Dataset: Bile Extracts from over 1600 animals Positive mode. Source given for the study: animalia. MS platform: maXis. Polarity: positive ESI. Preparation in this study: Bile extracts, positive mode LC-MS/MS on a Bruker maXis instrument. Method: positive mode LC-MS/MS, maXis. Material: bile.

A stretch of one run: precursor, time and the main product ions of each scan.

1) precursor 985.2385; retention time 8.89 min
985.233 (100%) 782.573 (24%) 146.982 (18%) 783.572 (17%) 239.093 (15%) 355.066 (12%) 782.525 (12%) 809.585 (11%) 808.597 (10%) 783.528 (9%) 723.490 (9%) 784.572 (9%) 226.951 (8%) 599.494 (8%) 158.960 (7%) 225.035 (7%) 146.951 (7%) 361.029 (7%)

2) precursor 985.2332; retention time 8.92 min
985.237 (100%) 782.568 (42%) 783.560 (19%) 146.981 (18%) 226.953 (17%) 239.095 (16%) 723.496 (15%) 808.583 (10%) 299.059 (9%) 216.925 (9%) 782.488 (9%) 749.507 (8%) 356.072 (8%) 300.062 (7%) 359.009 (7%) 809.580 (7%) 415.030 (7%) 599.500 (7%)

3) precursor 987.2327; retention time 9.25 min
987.233 (100%) 985.231 (96%) 782.566 (12%) 985.062 (8%) 239.092 (5%) 300.065 (5%) 226.953 (5%) 783.563 (4%) 599.486 (4%) 216.914 (4%) 431.089 (4%) 358.037 (3%) 132.978 (3%) 357.067 (3%) 226.032 (3%) 355.064 (3%) 749.517 (3%) 809.565 (3%)

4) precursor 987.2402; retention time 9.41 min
987.239 (100%) 985.236 (98%) 216.927 (19%) 226.951 (17%) 158.971 (10%) 782.563 (10%) 167.054 (8%) 218.921 (7%) 359.024 (7%) 599.496 (7%) 146.979 (7%) 808.544 (7%) 200.954 (6%) 561.508 (6%) 783.557 (6%) 270.967 (6%) 600.515 (6%) 164.983 (5%)

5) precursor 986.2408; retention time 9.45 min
986.241 (100%) 226.952 (31%) 158.965 (17%) 216.918 (17%) 782.588 (13%) 225.031 (12%) 430.913 (12%) 783.540 (11%) 560.489 (9%) 782.520 (8%) 361.029 (8%) 724.501 (8%) 243.952 (8%) 299.054 (7%) 240.096 (7%) 412.856 (7%) 723.485 (7%) 749.475 (7%)

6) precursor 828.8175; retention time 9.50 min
226.951 (100%) 216.921 (39%) 218.918 (24%) 158.964 (20%) 420.881 (14%) 226.898 (13%) 184.075 (12%) 294.938 (10%) 232.910 (10%) 352.897 (10%) 354.880 (9%) 164.922 (8%) 208.883 (8%) 270.970 (8%) 200.954 (8%) 430.896 (7%) 336.915 (6%) 702.644 (6%)

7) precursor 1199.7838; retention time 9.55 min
1199.772 (100%) 226.949 (17%) 596.766 (5%) 1197.759 (5%) 300.882 (4%) 662.686 (4%) 475.479 (4%) 590.824 (3%) 808.565 (3%) 402.830 (3%) 1197.677 (3%) 412.839 (3%)

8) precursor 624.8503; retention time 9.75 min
622.031 (100%) 226.950 (59%) 216.924 (49%) 158.962 (28%) 623.018 (19%) 218.922 (15%) 477.992 (15%) 540.003 (14%) 227.955 (8%) 621.888 (8%) 558.019 (7%) 352.897 (7%) 621.599 (6%) 415.964 (6%) 622.595 (6%) 539.931 (5%) 351.961 (4%) 475.988 (4%)

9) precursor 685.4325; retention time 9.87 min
685.433 (100%)

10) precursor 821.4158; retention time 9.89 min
685.432 (100%) 686.441 (48%) 226.949 (18%) 216.924 (13%) 687.432 (8%) 218.919 (6%) 687.382 (4%)

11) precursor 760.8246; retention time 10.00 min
226.951 (100%) 184.072 (76%) 216.923 (58%) 158.962 (33%) 218.918 (23%) 352.891 (16%) 294.938 (15%) 362.927 (10%) 354.893 (9%) 227.952 (8%) 420.883 (7%) 206.898 (7%) 200.957 (6%) 125.004 (5%) 422.886 (4%) 362.975 (4%) 163.068 (4%) 176.069 (4%)

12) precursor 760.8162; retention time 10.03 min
226.950 (100%) 184.073 (52%) 216.923 (52%) 158.963 (37%) 352.902 (18%) 218.920 (14%) 362.932 (13%) 294.930 (6%) 185.085 (6%) 420.860 (6%) 420.888 (6%) 354.886 (6%) 422.876 (6%) 200.954 (6%) 410.846 (4%) 284.911 (4%) 286.896 (4%) 227.965 (4%)

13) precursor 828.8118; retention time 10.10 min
226.950 (100%) 216.922 (49%) 352.893 (23%) 420.888 (21%) 158.967 (18%) 218.922 (18%) 362.926 (15%) 294.936 (9%) 270.979 (8%) 284.906 (6%) 354.888 (6%) 430.903 (6%) 488.867 (6%) 422.882 (5%) 707.573 (5%) 216.858 (5%) 219.932 (4%) 223.947 (4%)

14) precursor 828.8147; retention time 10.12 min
226.949 (100%) 216.923 (48%) 352.895 (19%) 158.960 (19%) 218.921 (18%) 362.924 (13%) 420.883 (11%) 301.140 (10%) 270.978 (9%) 354.882 (8%) 226.916 (8%) 410.857 (7%) 146.980 (7%) 430.911 (7%) 294.938 (7%) 488.888 (6%) 420.840 (6%) 226.893 (6%)

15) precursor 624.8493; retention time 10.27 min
622.031 (100%) 226.950 (70%) 216.922 (55%) 158.964 (32%) 540.005 (20%) 623.019 (19%) 218.922 (11%) 621.593 (11%) 622.600 (10%) 477.995 (9%) 393.970 (7%) 476.000 (6%) 540.983 (6%) 176.065 (6%) 558.010 (6%) 125.995 (5%) 420.860 (5%) 622.499 (5%)

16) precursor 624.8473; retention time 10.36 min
622.030 (100%) 226.949 (55%) 216.923 (49%) 158.963 (29%) 540.004 (14%) 623.034 (12%) 218.918 (10%) 200.948 (10%) 622.603 (9%) 477.986 (8%) 621.586 (8%) 393.979 (7%) 455.999 (7%) 297.271 (6%) 621.853 (5%) 413.982 (5%) 352.883 (5%) 217.930 (5%)

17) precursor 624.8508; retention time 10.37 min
622.025 (100%) 226.952 (61%) 216.923 (61%) 158.961 (35%) 218.919 (24%) 623.037 (21%) 393.970 (12%) 621.944 (11%) 541.009 (10%) 540.009 (10%) 331.949 (7%) 621.889 (7%) 558.011 (7%) 353.961 (6%) 159.962 (5%) 622.547 (5%) 200.951 (5%) 476.007 (5%)

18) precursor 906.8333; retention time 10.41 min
226.951 (100%) 362.929 (35%) 430.912 (27%) 294.939 (20%) 216.922 (13%) 498.894 (11%) 158.957 (8%) 227.946 (5%) 218.920 (4%) 420.895 (4%) 431.896 (4%) 312.042 (4%) 363.928 (4%) 298.014 (4%) 270.988 (3%) 406.958 (3%) 566.898 (3%)

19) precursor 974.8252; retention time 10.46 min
226.951 (100%) 362.927 (47%) 430.917 (35%) 294.939 (19%) 498.910 (8%) 158.965 (7%) 430.865 (6%) 566.873 (6%) 216.919 (6%) 702.852 (6%) 227.952 (5%) 782.556 (5%) 294.894 (5%) 226.868 (5%) 358.950 (5%) 354.892 (4%) 634.896 (4%) 734.793 (4%)

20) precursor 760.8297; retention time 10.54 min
226.951 (100%) 216.921 (41%) 184.077 (29%) 158.961 (23%) 294.936 (7%) 352.901 (7%) 354.900 (6%) 218.922 (6%) 362.928 (5%) 135.007 (5%) 216.876 (5%) 200.956 (5%) 362.895 (5%) 185.068 (4%) 284.892 (4%) 422.876 (3%) 146.994 (3%) 217.923 (3%)

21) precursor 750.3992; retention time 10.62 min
709.380 (100%) 711.378 (70%) 710.382 (56%) 226.950 (19%) 712.365 (15%) 709.268 (8%) 710.289 (8%) 158.965 (6%) 216.921 (5%) 218.920 (4%) 713.389 (4%) 694.356 (4%) 695.351 (4%) 135.001 (4%) 711.244 (3%) 712.243 (3%) 693.348 (3%) 696.329 (3%)

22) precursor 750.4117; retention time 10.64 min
709.382 (100%) 710.388 (47%) 711.378 (44%) 712.382 (16%) 226.949 (5%) 216.924 (4%) 693.342 (3%) 135.003 (3%) 713.386 (3%)

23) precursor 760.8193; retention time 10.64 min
226.949 (100%) 184.075 (47%) 216.919 (44%) 158.962 (21%) 218.918 (18%) 352.889 (11%) 135.000 (8%) 420.887 (7%) 284.907 (6%) 288.950 (6%) 362.911 (5%) 420.836 (4%) 422.054 (4%) 185.076 (4%) 284.997 (4%) 294.939 (4%) 280.996 (4%) 190.964 (4%)

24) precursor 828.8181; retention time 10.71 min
226.951 (100%) 216.923 (53%) 352.898 (14%) 420.869 (13%) 218.920 (13%) 362.920 (12%) 294.929 (10%) 296.995 (10%) 158.963 (10%) 162.048 (9%) 200.950 (8%) 284.927 (8%) 227.954 (8%) 422.869 (8%) 354.895 (8%) 285.900 (6%) 826.334 (6%) 430.906 (5%)

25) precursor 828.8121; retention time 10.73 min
226.952 (100%) 216.921 (46%) 420.874 (23%) 158.963 (20%) 218.916 (19%) 362.919 (16%) 294.940 (15%) 352.901 (15%) 352.871 (13%) 284.914 (11%) 227.952 (10%) 270.953 (8%) 556.850 (7%) 430.904 (7%) 200.949 (7%) 226.881 (7%) 270.973 (7%) 241.070 (7%)

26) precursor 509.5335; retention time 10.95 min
509.534 (100%) 242.282 (39%) 270.311 (38%) 214.251 (28%) 170.964 (7%) 373.237 (7%) 242.246 (6%) 243.285 (4%) 237.003 (4%) 304.964 (4%) 303.091 (4%) 285.281 (3%) 158.961 (3%)

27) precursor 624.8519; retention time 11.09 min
622.030 (100%) 226.951 (41%) 623.030 (22%) 158.963 (22%) 540.023 (12%) 475.989 (9%) 216.927 (9%) 558.015 (8%) 477.987 (8%) 622.415 (7%) 621.930 (7%) 413.983 (7%) 216.906 (6%) 415.974 (6%) 218.921 (6%) 455.988 (6%) 353.959 (5%) 219.005 (5%)

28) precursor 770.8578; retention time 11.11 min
226.952 (100%) 158.962 (16%) 362.923 (13%) 294.937 (11%) 430.906 (6%)

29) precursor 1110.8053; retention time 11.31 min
226.952 (100%) 430.906 (68%) 498.897 (40%) 362.911 (31%) 158.966 (31%) 702.857 (21%) 566.891 (18%) 430.856 (17%) 294.941 (13%) 498.848 (13%) 270.972 (10%) 566.844 (9%) 906.842 (9%) 227.956 (8%) 770.840 (7%) 634.894 (7%) 634.855 (7%) 419.264 (6%)

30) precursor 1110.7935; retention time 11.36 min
226.950 (100%) 362.924 (47%) 430.917 (43%) 498.908 (31%) 566.889 (25%) 158.963 (16%) 294.936 (15%) 634.855 (13%) 702.876 (10%) 770.823 (9%) 200.946 (8%) 270.976 (6%) 435.111 (6%) 442.114 (6%) 364.928 (5%) 747.626 (5%) 432.968 (5%) 869.156 (5%)

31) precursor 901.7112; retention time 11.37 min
226.948 (100%) 362.923 (23%) 294.940 (15%) 430.920 (14%) 312.037 (12%) 566.859 (10%) 832.555 (9%) 243.934 (8%) 437.189 (8%) 358.948 (8%) 599.502 (7%) 158.964 (7%) 422.884 (6%) 146.980 (6%) 498.916 (6%) 620.498 (6%) 621.486 (6%) 216.922 (6%)

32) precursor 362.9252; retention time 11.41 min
158.963 (100%) 226.954 (27%) 361.158 (12%) 360.364 (8%) 161.019 (7%) 158.932 (7%) 159.969 (6%) 361.132 (6%) 361.196 (6%) 290.235 (6%) 177.045 (5%) 156.984 (5%) 361.231 (5%)

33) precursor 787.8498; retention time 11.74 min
226.950 (100%) 158.963 (36%) 184.073 (34%) 243.941 (28%) 312.049 (16%) 244.982 (15%) 135.005 (12%) 176.066 (11%) 270.983 (11%) 227.957 (10%) 430.903 (10%) 200.945 (10%) 294.932 (10%) 447.008 (9%) 185.072 (8%) 242.946 (7%) 311.013 (7%) 379.909 (7%)

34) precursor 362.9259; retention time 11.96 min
158.963 (100%) 226.943 (17%) 156.984 (11%) 361.150 (10%) 360.360 (9%) 132.101 (6%) 212.150 (5%) 158.913 (5%) 207.146 (5%)

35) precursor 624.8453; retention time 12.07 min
622.028 (100%) 226.948 (65%) 158.965 (29%) 216.920 (25%) 623.038 (21%) 621.925 (15%) 539.993 (12%) 558.007 (8%) 218.923 (8%) 393.965 (8%) 622.959 (7%) 477.993 (6%) 289.943 (6%) 351.948 (6%) 217.081 (5%) 309.957 (5%) 331.956 (5%) 208.909 (5%)

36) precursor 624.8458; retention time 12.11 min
622.031 (100%) 226.950 (72%) 158.963 (51%) 216.923 (36%) 623.039 (28%) 540.000 (24%) 218.917 (11%) 413.964 (10%) 558.020 (9%) 226.911 (8%) 621.897 (7%) 294.936 (7%) 477.991 (6%) 540.999 (6%) 455.983 (6%) 200.950 (6%) 457.968 (5%) 476.004 (5%)

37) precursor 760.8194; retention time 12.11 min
184.072 (100%) 226.950 (46%) 216.923 (18%) 158.966 (10%) 185.077 (8%) 218.920 (7%) 352.894 (6%) 362.925 (4%) 200.951 (4%) 294.933 (4%) 135.002 (3%)

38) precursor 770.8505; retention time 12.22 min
226.950 (100%) 362.925 (17%) 158.963 (16%) 430.908 (12%) 294.934 (7%) 227.952 (3%)

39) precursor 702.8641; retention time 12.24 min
226.951 (100%) 158.964 (27%) 362.925 (11%) 430.914 (5%) 227.953 (4%) 294.935 (3%)

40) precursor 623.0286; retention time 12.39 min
540.006 (100%) 623.031 (99%) 477.987 (37%) 475.987 (33%) 558.016 (32%) 455.993 (26%) 393.967 (24%) 415.974 (17%) 541.004 (17%) 413.975 (14%) 351.958 (13%) 331.951 (11%) 457.985 (10%) 289.945 (8%) 395.962 (7%) 373.970 (7%) 352.935 (6%) 333.952 (6%)

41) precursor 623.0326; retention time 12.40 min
623.032 (100%) 540.004 (97%) 477.990 (42%) 558.014 (31%) 393.969 (23%) 475.998 (23%) 455.989 (18%) 415.970 (14%) 413.978 (14%) 541.008 (13%) 351.960 (13%) 331.954 (13%) 289.941 (11%) 478.984 (7%) 371.964 (7%) 373.973 (6%) 395.973 (6%) 559.012 (6%)

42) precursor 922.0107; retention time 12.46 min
922.018 (100%) 301.136 (30%) 789.976 (6%) 204.039 (4%) 301.100 (4%) 599.695 (4%) 677.982 (3%) 446.700 (3%)

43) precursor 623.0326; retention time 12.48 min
540.006 (100%) 623.031 (85%) 477.988 (38%) 558.013 (30%) 393.971 (27%) 475.994 (22%) 413.977 (20%) 455.983 (18%) 415.976 (13%) 331.956 (13%) 289.944 (12%) 541.012 (12%) 351.962 (11%) 311.949 (8%) 457.989 (8%) 353.958 (5%) 287.946 (5%) 269.934 (5%)

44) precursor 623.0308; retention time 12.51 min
540.007 (100%) 623.033 (73%) 477.988 (41%) 558.016 (36%) 475.994 (25%) 393.968 (22%) 455.988 (21%) 413.974 (16%) 415.972 (16%) 331.954 (14%) 351.960 (13%) 541.010 (12%) 289.945 (9%) 333.950 (8%) 204.974 (7%) 269.934 (7%) 353.954 (6%) 125.989 (6%)

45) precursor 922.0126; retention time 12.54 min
922.009 (100%) 301.133 (27%) 282.887 (4%) 335.161 (4%) 302.130 (4%) 200.956 (4%) 662.127 (4%) 622.031 (3%) 705.979 (3%) 789.956 (3%) 862.014 (3%) 900.554 (3%) 337.277 (3%) 677.964 (3%) 790.023 (3%) 185.061 (2%)

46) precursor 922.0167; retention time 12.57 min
922.018 (100%) 301.139 (37%) 302.116 (5%) 789.971 (5%) 622.036 (5%) 302.143 (4%) 303.155 (4%) 643.944 (4%) 320.900 (3%) 266.910 (3%) 162.984 (3%) 255.997 (3%) 175.922 (3%) 747.977 (3%) 342.175 (2%) 775.923 (2%) 248.835 (2%)

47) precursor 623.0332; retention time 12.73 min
540.007 (100%) 623.032 (82%) 477.990 (40%) 558.016 (33%) 393.970 (22%) 455.986 (22%) 475.992 (21%) 413.977 (14%) 415.968 (13%) 331.953 (13%) 541.012 (11%) 351.957 (10%) 457.987 (7%) 289.941 (7%) 125.990 (6%) 353.956 (6%) 269.939 (6%) 287.946 (6%)

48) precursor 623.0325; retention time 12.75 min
540.007 (100%) 623.034 (93%) 477.990 (38%) 558.017 (33%) 393.970 (28%) 475.996 (25%) 455.988 (22%) 413.976 (17%) 415.973 (16%) 541.010 (13%) 331.952 (11%) 351.961 (11%) 457.983 (7%) 289.943 (7%) 395.966 (5%) 478.988 (5%) 287.946 (5%) 353.952 (5%)

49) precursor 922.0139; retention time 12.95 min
922.011 (100%) 301.136 (18%) 789.989 (3%) 302.144 (3%) 644.029 (2%) 622.020 (2%) 565.974 (2%) 677.980 (2%) 302.110 (2%) 226.951 (1%) 790.999 (1%) 643.984 (1%) 739.936 (1%) 678.971 (1%)

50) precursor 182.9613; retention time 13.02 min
131.973 (100%) 113.964 (55%) 97.970 (50%) 159.968 (26%) 148.959 (20%) 148.980 (20%) 132.969 (17%) 136.953 (16%) 154.968 (13%) 116.975 (12%) 98.970 (11%) 106.943 (11%) 150.956 (10%) 118.936 (10%) 113.934 (9%) 131.922 (9%) 112.953 (8%) 125.937 (8%)

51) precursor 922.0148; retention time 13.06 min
922.017 (100%) 301.144 (14%) 302.138 (3%) 789.993 (3%) 622.029 (2%) 677.970 (2%) 790.998 (1%) 301.086 (1%) 433.953 (1%)

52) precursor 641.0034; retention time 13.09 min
602.023 (100%) 640.996 (74%) 290.930 (47%) 328.120 (43%) 622.013 (42%) 267.952 (39%)

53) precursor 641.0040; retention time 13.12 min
602.025 (100%) 641.005 (26%) 288.931 (20%) 637.974 (19%) 527.085 (18%) 601.956 (18%) 261.036 (17%) 602.999 (17%)

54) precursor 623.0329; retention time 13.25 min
540.005 (100%) 623.031 (93%) 477.988 (39%) 558.018 (34%) 475.993 (24%) 393.972 (20%) 455.987 (19%) 415.974 (17%) 331.953 (14%) 413.978 (14%) 541.008 (12%) 351.960 (9%) 289.942 (6%) 478.981 (5%) 457.984 (5%) 559.017 (5%) 329.958 (5%) 353.956 (5%)

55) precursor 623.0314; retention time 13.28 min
540.005 (100%) 623.033 (84%) 477.989 (39%) 558.015 (34%) 393.970 (26%) 455.988 (24%) 475.994 (23%) 413.978 (15%) 415.973 (14%) 331.954 (13%) 541.008 (12%) 351.961 (9%) 289.945 (7%) 373.965 (6%) 457.985 (6%) 291.937 (6%) 290.928 (5%) 269.937 (5%)

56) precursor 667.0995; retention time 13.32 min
622.025 (100%) 623.041 (14%) 623.011 (10%) 621.928 (9%) 602.030 (7%) 540.009 (7%) 558.012 (6%) 393.976 (5%) 475.982 (4%) 486.355 (4%) 392.045 (4%) 477.984 (3%) 477.955 (3%)

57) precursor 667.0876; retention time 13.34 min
622.029 (100%) 621.918 (13%) 539.995 (12%) 623.034 (12%) 602.014 (8%) 478.004 (7%) 413.973 (5%) 455.995 (5%) 624.031 (5%) 494.011 (4%) 464.010 (4%) 350.959 (4%) 558.020 (4%) 608.923 (4%)

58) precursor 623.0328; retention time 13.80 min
540.007 (100%) 623.032 (88%) 477.989 (41%) 558.016 (32%) 393.971 (23%) 475.992 (22%) 455.987 (21%) 415.972 (16%) 413.977 (15%) 541.008 (14%) 331.953 (12%) 351.960 (9%) 289.943 (8%) 457.987 (7%) 353.955 (6%) 478.987 (6%) 269.935 (5%) 559.022 (5%)

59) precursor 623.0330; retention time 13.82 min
540.006 (100%) 623.033 (93%) 477.988 (39%) 558.017 (35%) 475.994 (26%) 393.970 (23%) 455.987 (22%) 415.972 (15%) 413.975 (15%) 541.010 (11%) 331.953 (11%) 351.960 (9%) 457.984 (6%) 289.940 (6%) 269.936 (5%) 287.948 (5%) 373.965 (5%) 125.991 (5%)
